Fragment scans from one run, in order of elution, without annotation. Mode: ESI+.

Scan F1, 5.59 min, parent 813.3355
mass/charge | RelativeIntensity
---: | ---:
91.0556 | 359
93.0662 | 359
95.0832 | 671
134.1040 | 390
155.0831 | 999
159.1124 | 546
169.1019 | 671
170.1032 | 375
173.1304 | 390
181.1027 | 796
182.1033 | 577
223.1462 | 406
227.1388 | 390
235.1517 | 422
251.1766 | 593
262.0508 | 375
287.1660 | 375
311.1999 | 609
315.1823 | 390
363.1966 | 390
453.2186 | 593
513.2432 | 734
514.2436 | 390
606.7734 | 422
634.2886 | 484
732.3475 | 453
811.3232 | 484
811.4102 | 577

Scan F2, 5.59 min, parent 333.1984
mass/charge | RelativeIntensity
---: | ---:
105.0329 | 167
149.0586 | 999
150.0623 | 246
315.1909 | 147
316.1940 | 69
333.2012 | 242

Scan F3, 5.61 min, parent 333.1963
mass/charge | RelativeIntensity
---: | ---:
105.0319 | 310
149.0584 | 999
150.0614 | 175
315.1937 | 83

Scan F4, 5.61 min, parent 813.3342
mass/charge | RelativeIntensity
---: | ---:
91.0515 | 338
107.0870 | 646
109.0738 | 411
119.0860 | 353
129.0704 | 676
145.1015 | 367
156.0888 | 353
157.0652 | 353
181.1061 | 338
198.1389 | 338
209.1294 | 338
251.1786 | 999
252.1727 | 353
253.1939 | 720
265.1819 | 367
272.1196 | 367
301.2354 | 367
309.1614 | 353
311.1925 | 632
338.1170 | 353
373.2232 | 632
389.1678 | 353
432.2868 | 338
453.2208 | 367
513.2435 | 441
515.6539 | 367
537.3312 | 382
735.3588 | 426

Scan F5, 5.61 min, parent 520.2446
mass/charge | RelativeIntensity
---: | ---:
104.1068 | 81
105.0327 | 246
106.0352 | 151
117.0900 | 264
163.0743 | 999
164.0768 | 102
177.0925 | 84
184.0680 | 81
201.1238 | 102
207.0631 | 229
211.0759 | 77
221.1166 | 158
222.1327 | 84
237.1498 | 81
239.1255 | 74
245.2082 | 74
247.0840 | 81
291.1113 | 77
312.6636 | 77
342.9247 | 81
359.2328 | 88
364.2203 | 88
369.1262 | 183
375.2153 | 77
430.9630 | 81
502.2812 | 84
507.5030 | 81
507.9984 | 77

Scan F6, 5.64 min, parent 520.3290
mass/charge | RelativeIntensity
---: | ---:
104.1068 | 375
105.0325 | 323
117.0907 | 363
124.9990 | 360
143.0089 | 91
149.0214 | 68
159.1239 | 68
163.0743 | 999
164.0788 | 116
184.0721 | 687
185.0718 | 105
207.0638 | 88
221.1169 | 273
222.1273 | 77
265.1067 | 113
323.1421 | 71
337.1010 | 142
339.2052 | 74
366.1847 | 71
369.1411 | 142
374.1409 | 77
402.6811 | 77
436.6963 | 79
498.9913 | 71
502.3304 | 216
503.2213 | 79
503.3237 | 79
507.9984 | 71

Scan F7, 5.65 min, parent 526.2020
mass/charge | RelativeIntensity
---: | ---:
109.0614 | 628
131.0833 | 571
163.1442 | 542
166.0879 | 542
167.1041 | 628
173.1356 | 628
175.1269 | 599
212.9257 | 656
219.0969 | 656
229.0846 | 656
236.1588 | 599
241.0696 | 628
261.1137 | 999
285.0575 | 571
285.1515 | 742
289.1843 | 656
312.3016 | 714
336.6505 | 656
337.1066 | 571
347.2310 | 599
372.8691 | 685
431.0187 | 599
439.3135 | 571
440.1974 | 628
457.3599 | 685
477.2971 | 628
480.2685 | 742
509.3795 | 571

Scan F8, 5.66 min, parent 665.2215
mass/charge | RelativeIntensity
---: | ---:
143.1111 | 51
159.0812 | 51
174.0996 | 40
198.1013 | 40
209.0903 | 40
233.1619 | 49
277.0514 | 47
332.1675 | 40
335.1382 | 42
337.1022 | 385
338.1043 | 80
347.2495 | 47
351.1193 | 999
352.1228 | 311
353.1259 | 114
384.1674 | 51
403.1879 | 55
441.3294 | 44
453.2489 | 49
479.3146 | 40
485.2526 | 51
488.3689 | 53
500.8849 | 44
525.3059 | 40
587.3994 | 40
612.7825 | 44
626.5659 | 55
628.3936 | 55

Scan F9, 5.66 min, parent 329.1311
mass/charge | RelativeIntensity
---: | ---:
91.0518 | 97
105.0323 | 408
105.0644 | 51
106.0358 | 62
119.0472 | 328
121.0948 | 54
133.0964 | 56
135.1202 | 75
137.1313 | 54
143.1087 | 115
147.1155 | 62
149.0582 | 999
150.0576 | 51
158.0573 | 56
159.9501 | 59
163.0743 | 564
197.0170 | 51
247.0172 | 51
281.2002 | 56
284.0311 | 56
285.2735 | 158
286.2814 | 56
293.2089 | 196
294.2120 | 113
310.0534 | 72
310.2109 | 64
311.2273 | 62
327.3297 | 59

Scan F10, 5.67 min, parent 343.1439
mass/charge | RelativeIntensity
---: | ---:
91.0531 | 129
105.0321 | 388
112.0738 | 66
112.0886 | 66
119.0492 | 165
133.0184 | 66
149.0073 | 66
149.0596 | 325
153.1198 | 60
155.1067 | 69
163.0742 | 999
164.0775 | 60
176.0806 | 60
177.0961 | 175
177.1242 | 60
265.1851 | 66
284.1685 | 69
290.2536 | 66
301.7083 | 63
303.2054 | 66
306.1553 | 66
307.1998 | 66
308.2251 | 69
314.1982 | 63
316.2809 | 63
325.2360 | 66
341.1926 | 63
341.2714 | 66

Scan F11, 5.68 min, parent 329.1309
mass/charge | RelativeIntensity
---: | ---:
91.0598 | 68
105.0312 | 364
114.0377 | 65
117.0854 | 63
119.0472 | 334
121.0972 | 55
135.0832 | 55
137.1337 | 113
149.0588 | 999
163.0743 | 399
182.1202 | 55
231.1384 | 55
243.2166 | 55
247.0860 | 55
265.2141 | 80
272.2213 | 63
277.9125 | 58
283.0937 | 60
293.1671 | 63
293.2065 | 135
294.2088 | 83
295.1893 | 58
295.2337 | 63
298.0999 | 58
302.1297 | 58
303.2885 | 83
327.2191 | 63
327.2503 | 90

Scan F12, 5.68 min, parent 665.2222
mass/charge | RelativeIntensity
---: | ---:
337.1028 | 454
338.1037 | 153
351.1192 | 999
352.1244 | 193
353.1281 | 51

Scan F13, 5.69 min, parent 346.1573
mass/charge | RelativeIntensity
---: | ---:
105.0330 | 168
106.0357 | 63
119.0485 | 456
120.0525 | 49
133.1010 | 47
149.0585 | 480
149.1311 | 40
150.0616 | 116
163.0742 | 999
164.0771 | 202
165.0798 | 53
193.1350 | 53
245.2206 | 46
321.1542 | 46
334.1344 | 40
346.1611 | 58

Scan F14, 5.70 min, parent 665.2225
mass/charge | RelativeIntensity
---: | ---:
149.0632 | 53
337.1030 | 762
338.1072 | 262
339.1087 | 80
339.1759 | 43
351.1192 | 999
352.1227 | 332
353.1325 | 57

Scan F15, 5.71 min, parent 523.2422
mass/charge | RelativeIntensity
---: | ---:
105.0323 | 376
106.0355 | 117
110.1041 | 50
129.0585 | 52
145.1016 | 48
147.0842 | 48
177.0896 | 999
178.0935 | 127
183.1036 | 58
195.0990 | 64
201.1112 | 732
202.1119 | 94
203.1154 | 125
226.1181 | 54
245.1366 | 54
281.1069 | 52
329.1560 | 100
355.2158 | 72
364.2393 | 48
377.1945 | 472
378.1967 | 94
379.2228 | 48
396.2121 | 52
401.2140 | 265
402.2129 | 76
473.7766 | 52
480.4950 | 78
505.2362 | 109

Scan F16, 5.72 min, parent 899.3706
mass/charge | RelativeIntensity
---: | ---:
91.0537 | 489
117.0698 | 530
128.0637 | 367
135.1166 | 275
143.0838 | 296
145.0974 | 815
172.1220 | 275
179.0877 | 275
181.0924 | 245
184.1219 | 245
192.0948 | 265
193.1046 | 367
195.1141 | 234
235.1531 | 285
236.1572 | 245
249.1639 | 316
277.1899 | 999
283.1640 | 296
337.2133 | 377
348.9521 | 255
377.2121 | 245
397.2364 | 245
479.2412 | 347
525.1282 | 245
659.2958 | 622
719.3191 | 245
819.3918 | 347
896.4476 | 265

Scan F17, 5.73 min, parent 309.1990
mass/charge | RelativeIntensity
---: | ---:
123.0411 | 44
151.0734 | 41
193.1210 | 999
194.1241 | 187
291.1947 | 150
293.2061 | 66

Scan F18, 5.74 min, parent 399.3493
mass/charge | RelativeIntensity
---: | ---:
296.2937 | 999
297.2971 | 254

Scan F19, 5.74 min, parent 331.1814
mass/charge | RelativeIntensity
---: | ---:
95.0871 | 45
105.0323 | 431
106.0388 | 41
149.0585 | 999
149.0851 | 65
150.0630 | 107
199.0343 | 45
275.2015 | 43
313.2707 | 50

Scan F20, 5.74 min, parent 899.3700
mass/charge | RelativeIntensity
---: | ---:
93.0720 | 666
95.0833 | 583
105.0665 | 500
117.0712 | 895
118.0707 | 541
121.0948 | 562
131.0515 | 520
131.0867 | 791
157.1006 | 541
189.1249 | 728
221.1293 | 645
225.1521 | 500
277.1922 | 999
299.1824 | 520
337.2161 | 645
360.2284 | 500
393.1630 | 604
394.1097 | 583
459.2626 | 583
479.2367 | 604
480.2421 | 583
539.2595 | 791
599.2818 | 520
600.2856 | 583
615.2411 | 520
676.2712 | 500
842.0043 | 520
895.4274 | 853

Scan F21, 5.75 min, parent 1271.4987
mass/charge | RelativeIntensity
---: | ---:
119.0817 | 520
171.1141 | 479
183.1171 | 520
231.1173 | 465
243.1237 | 397
245.1318 | 520
265.1399 | 328
301.1925 | 356
359.2140 | 356
470.2933 | 342
522.6575 | 342
529.2985 | 328
852.3900 | 397
882.2761 | 342
972.4243 | 438
1031.4424 | 849
1032.4491 | 671
1091.4619 | 999
1092.4758 | 411
1151.4950 | 561
1152.4993 | 684
1153.4807 | 506
1211.5073 | 766
1212.5155 | 356
1213.5232 | 397
1266.5839 | 452
1267.5847 | 671
1268.5802 | 465

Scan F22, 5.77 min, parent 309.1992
mass/charge | RelativeIntensity
---: | ---:
107.0853 | 82
109.0277 | 41
135.0792 | 40
153.0894 | 125
163.0737 | 51
165.0891 | 173
171.1001 | 130
193.1228 | 46
245.1884 | 98
263.1970 | 200
273.1808 | 59
291.1944 | 999
292.1987 | 241
307.0921 | 68

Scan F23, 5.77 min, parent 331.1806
mass/charge | RelativeIntensity
---: | ---:
91.0537 | 61
105.0317 | 296
131.0560 | 59
149.0587 | 999
150.0631 | 265
151.1016 | 51
155.1043 | 102
163.0756 | 61
172.1143 | 61
177.1613 | 51
181.1596 | 51
191.0436 | 54
191.1068 | 51
193.1378 | 66
208.0768 | 56
214.1197 | 61
215.0371 | 51
240.1875 | 54
249.2209 | 48
264.9521 | 84
273.1242 | 54
291.1927 | 97
298.1824 | 59
313.2036 | 64
316.2138 | 48
329.1164 | 66
329.1779 | 48
329.2076 | 46

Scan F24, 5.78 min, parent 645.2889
mass/charge | RelativeIntensity
---: | ---:
95.0852 | 82
135.0809 | 73
149.0608 | 76
159.1089 | 79
165.0701 | 73
171.1011 | 76
233.0952 | 79
245.0806 | 89
279.0639 | 73
319.2225 | 130
321.1080 | 114
331.1857 | 314
335.1711 | 73
336.1764 | 79
337.1017 | 999
337.2179 | 79
338.1084 | 200
339.1159 | 130
347.1587 | 124
353.1800 | 105
365.1336 | 127
404.1587 | 79
464.1754 | 76
469.2781 | 82
487.0150 | 73
554.2284 | 73
614.2459 | 124
642.3608 | 92

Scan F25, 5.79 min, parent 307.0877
mass/charge | RelativeIntensity
---: | ---:
109.0274 | 43
109.1021 | 48
125.0934 | 48
135.0798 | 67
153.0900 | 136
163.0740 | 353
164.0804 | 47
165.0895 | 110
171.0996 | 114
177.1248 | 41
191.1040 | 44
245.1896 | 90
263.1985 | 128
273.1833 | 68
291.1949 | 999
292.1967 | 163

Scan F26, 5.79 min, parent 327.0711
mass/charge | RelativeIntensity
---: | ---:
96.0561 | 117
106.0367 | 93
127.0562 | 97
140.0595 | 141
151.0539 | 133
152.0602 | 999
153.0672 | 242
153.1248 | 145
156.0591 | 89
168.0554 | 314
170.0638 | 89
171.0985 | 89
175.0152 | 145
179.0585 | 157
193.1876 | 93
215.0252 | 222
221.1885 | 109
226.0793 | 109
228.0951 | 375
233.0349 | 197
251.0484 | 218
267.2676 | 133
285.2770 | 423
286.2788 | 93
291.1917 | 165
309.0636 | 93
319.6810 | 93
325.2112 | 105

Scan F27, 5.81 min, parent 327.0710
mass/charge | RelativeIntensity
---: | ---:
96.0921 | 125
97.1023 | 195
109.0635 | 125
118.9233 | 149
126.0429 | 200
145.0609 | 191
149.0566 | 172
149.0953 | 204
152.0605 | 781
153.0677 | 200
163.0747 | 149
168.0582 | 483
169.0645 | 153
187.0283 | 195
215.0221 | 191
227.0837 | 200
228.0909 | 242
233.0361 | 288
247.2036 | 163
251.0379 | 191
267.2684 | 177
269.1205 | 125
275.2014 | 144
285.2771 | 999
286.2747 | 339
289.2519 | 144
293.2029 | 362
325.2699 | 139

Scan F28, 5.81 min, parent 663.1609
mass/charge | RelativeIntensity
---: | ---:
105.0705 | 75
122.0791 | 92
141.0706 | 100
173.1120 | 71
191.0766 | 96
213.1462 | 75
215.1216 | 71
236.0916 | 78
276.1092 | 89
307.1894 | 71
321.0046 | 71
337.1027 | 999
338.1076 | 313
339.1142 | 124
347.2125 | 71
365.1383 | 124
392.2803 | 71
393.2929 | 82
395.2787 | 71
438.0892 | 75
439.2010 | 71
565.2397 | 82
571.2255 | 75
604.7524 | 89
617.4572 | 71
660.2665 | 89
661.3276 | 164
661.4038 | 82

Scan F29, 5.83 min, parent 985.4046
mass/charge | RelativeIntensity
---: | ---:
117.0725 | 425
129.0678 | 481
141.0699 | 703
155.0866 | 444
159.1164 | 740
167.0858 | 703
169.0984 | 869
173.1277 | 573
179.0851 | 462
181.1048 | 610
193.0991 | 555
205.0991 | 425
221.1288 | 610
235.1507 | 648
248.1498 | 462
263.1784 | 425
303.2165 | 999
329.2354 | 425
363.2289 | 518
364.2393 | 518
379.1957 | 444
423.2556 | 536
625.2956 | 833
685.3184 | 536
912.2368 | 444
981.4577 | 925
983.4610 | 481
983.5046 | 462

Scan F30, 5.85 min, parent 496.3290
mass/charge | RelativeIntensity
---: | ---:
104.1051 | 375
116.0508 | 178
125.0007 | 312
138.1016 | 187
175.1111 | 259
184.0704 | 999
185.0669 | 196
201.0759 | 178
201.1604 | 169
221.1175 | 178
252.1432 | 178
253.0501 | 178
253.1482 | 214
253.2146 | 214
261.1112 | 196
279.1270 | 178
289.1674 | 214
338.1112 | 178
350.1454 | 178
393.2392 | 223
394.6861 | 232
397.3488 | 196
426.6873 | 205
441.2660 | 187
448.0451 | 178
458.0022 | 178
478.3280 | 259
493.3122 | 294

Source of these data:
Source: Homo sapiens
Mass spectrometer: maXis
Study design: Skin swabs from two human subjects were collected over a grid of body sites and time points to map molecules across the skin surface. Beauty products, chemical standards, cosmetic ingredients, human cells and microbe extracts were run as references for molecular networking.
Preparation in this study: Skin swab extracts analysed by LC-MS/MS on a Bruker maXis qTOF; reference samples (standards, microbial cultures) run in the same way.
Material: skin swab
Data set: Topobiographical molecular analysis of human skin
